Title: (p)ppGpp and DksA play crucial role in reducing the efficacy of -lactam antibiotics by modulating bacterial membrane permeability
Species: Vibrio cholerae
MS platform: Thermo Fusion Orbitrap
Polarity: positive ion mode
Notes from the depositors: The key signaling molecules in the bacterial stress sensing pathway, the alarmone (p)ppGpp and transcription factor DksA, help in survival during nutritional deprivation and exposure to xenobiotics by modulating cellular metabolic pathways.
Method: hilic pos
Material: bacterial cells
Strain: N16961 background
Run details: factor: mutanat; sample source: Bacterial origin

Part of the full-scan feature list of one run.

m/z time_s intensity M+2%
342.796 473 7.4e3 -
148.060 473 5.9e3 -
364.843 473 5.9e3 -
284.838 473 5.1e3 -
314.792 473 4.6e3 -
238.863 475 9.4e3 -
234.891 475 9.3e3 -
276.824 475 7.1e3 -
366.822 475 6.8e3 -
195.122 475 5.8e3 -
172.153 475 5.3e3 -
234.134 475 5.0e3 -
444.783 475 4.9e3 -
348.070 475 4.6e3 -
152.092 476 3.0e4 -
96.922 476 2.1e4 -
117.102 476 1.4e4 -
345.269 476 1.3e4 -
196.951 476 1.1e4 -
175.133 476 7.6e3 -
104.079 476 4.6e3 -
276.819 478 1.3e4 -
434.313 478 6.6e3 -
414.731 478 5.7e3 -
136.062 480 4.2e4 -
118.086 480 1.6e4 -
263.249 480 7.6e3 -
297.058 480 7.0e3 -
127.123 480 6.7e3 -
400.754 480 5.2e3 -
380.791 480 4.9e3 -
538.732 480 4.9e3 -
132.102 482 1.5e4 -
274.827 482 1.5e4 -
158.922 482 1.4e4 -
278.816 482 8.6e3 -
133.134 482 8.0e3 -
210.847 482 6.6e3 -
398.757 482 6.5e3 -
376.775 482 5.1e3 -
218.860 483 1.2e4 -
316.837 483 9.0e3 -
334.782 483 6.6e3 -
268.806 483 6.5e3 -
424.781 483 5.5e3 -
356.830 483 5.4e3 -
392.749 483 5.0e3 -
289.141 483 4.7e3 -
115.095 485 3.2e4 -
352.748 485 9.8e3 -
356.772 485 8.7e3 -
350.751 485 8.2e3 -
374.796 485 6.2e3 -
270.803 485 5.1e3 -
390.744 485 5.0e3 -
83.086 485 4.7e3 -
332.785 487 1.1e4 -
211.192 487 6.8e3 -
195.123 487 6.4e3 -
108.056 487 5.4e3 -
196.878 489 2.3e4 -
85.076 489 5.8e3 -
328.769 491 6.9e3 -
450.708 491 4.9e3 -
294.790 492 1.0e4 -
312.795 492 6.1e3 -
112.076 492 4.6e3 -
476.731 494 4.7e3 -
161.129 496 2.9e4 -
103.123 496 1.9e4 -
90.111 496 9.8e3 -
144.102 496 7.9e3 -
377.263 496 6.6e3 -
290.813 496 4.6e3 -
215.164 498 4.7e3 -
86.097 499 2.2e4 -
473.265 499 1.2e4 -
274.246 499 5.8e3 -
222.112 499 5.5e3 -
128.107 501 8.1e3 -
394.289 503 2.7e4 -
116.071 503 1.6e4 -
157.122 503 1.3e4 -
292.793 503 1.2e4 -
348.759 503 6.5e3 -
330.766 503 5.8e3 -
136.076 503 4.6e3 -
194.118 505 3.2e4 -
145.134 505 1.3e4 -
254.837 505 8.2e3 -
270.810 505 7.2e3 -
263.249 505 7.0e3 -
198.004 505 5.8e3 -
334.790 505 5.4e3 -
181.028 507 3.4e4 -
284.779 507 5.9e3 -
367.238 507 4.6e3 -
171.149 508 4.0e4 -
133.097 508 8.9e3 -
115.087 508 7.6e3 -
74.060 510 1.2e4 -
207.051 510 7.3e3 -
124.024 510 5.8e3 -
191.077 510 5.1e3 -
354.916 510 4.9e3 -
130.086 512 5.8e4 -
128.071 512 1.1e4 -
280.983 512 1.0e4 -
99.092 512 9.0e3 -
296.957 512 6.2e3 -
265.009 512 5.9e3 -
263.249 512 5.3e3 -
102.091 514 2.8e4 -
213.207 514 4.7e3 -
84.081 515 2.2e4 -
235.057 515 2.0e4 -
197.101 515 2.0e4 -
215.223 515 1.3e4 -
191.139 515 1.1e4 -
219.083 515 6.6e3 -
390.770 515 5.8e3 -
137.046 515 5.4e3 -
112.087 517 4.6e4 -
213.075 517 3.4e4 -
70.065 517 3.2e4 -
146.092 517 1.7e4 -
173.103 517 1.2e4 -
174.087 517 1.1e4 -
251.031 517 1.0e4 -
176.116 517 9.2e3 -
128.082 517 7.3e3 -
131.095 517 4.9e3 -
308.989 517 4.7e3 -
293.196 517 4.6e3 -
199.180 519 2.5e4 -
129.114 519 2.0e4 -
145.108 519 1.2e4 -
148.108 519 1.1e4 -
232.166 521 1.4e4 -
195.122 521 5.0e3 -
358.770 522 5.2e3 -
263.249 526 6.4e3 -
289.141 526 4.6e3 -
216.868 528 1.2e4 -
382.281 528 5.6e3 -
178.873 530 1.6e4 -
484.254 530 6.2e3 -
198.004 530 6.0e3 -
268.831 530 5.8e3 -
350.757 530 5.4e3 -
125.071 530 4.9e3 -
561.917 530 4.8e3 -
273.229 531 7.8e3 -
368.722 533 8.9e3 -
203.081 535 1.0e4 -
195.123 535 7.6e3 -
173.985 537 3.3e4 -
175.133 537 8.3e3 -
263.249 538 6.3e3 -
311.244 538 6.1e3 -
571.918 540 6.5e3 -
346.741 540 5.2e3 -
570.458 540 4.7e3 -
158.096 544 5.3e3 -
172.851 544 4.7e3 -
272.808 544 4.7e3 -
364.342 545 5.0e3 -
344.743 547 5.5e3 -
94.930 549 2.7e4 -
283.213 549 2.4e4 -
286.777 549 7.2e3 -
442.655 549 5.6e3 -
174.896 551 1.5e4 -
263.248 551 6.2e3 -
139.075 551 5.4e3 -
297.229 553 2.6e4 -
268.104 553 8.6e3 -
302.746 553 4.7e3 -
227.175 554 5.1e3 -
176.093 554 5.1e3 -
175.133 558 8.2e3 -
366.725 560 6.8e3 -
167.048 561 5.1e3 -
212.852 563 1.7e4 -
276.253 563 6.3e3 -
538.163 563 5.4e3 -
134.063 563 5.2e3 -
116.053 563 4.8e3 -
113.071 565 4.9e3 -
408.723 567 5.4e3 -
397.963 572 7.7e3 -
566.922 574 6.7e4 24
645.938 574 5.6e4 -
561.917 574 3.5e4 -
585.917 574 3.3e4 -
621.938 574 3.1e4 -
663.949 574 2.9e4 -
570.917 574 2.8e4 -
607.949 574 2.8e4 -
602.944 574 2.4e4 -
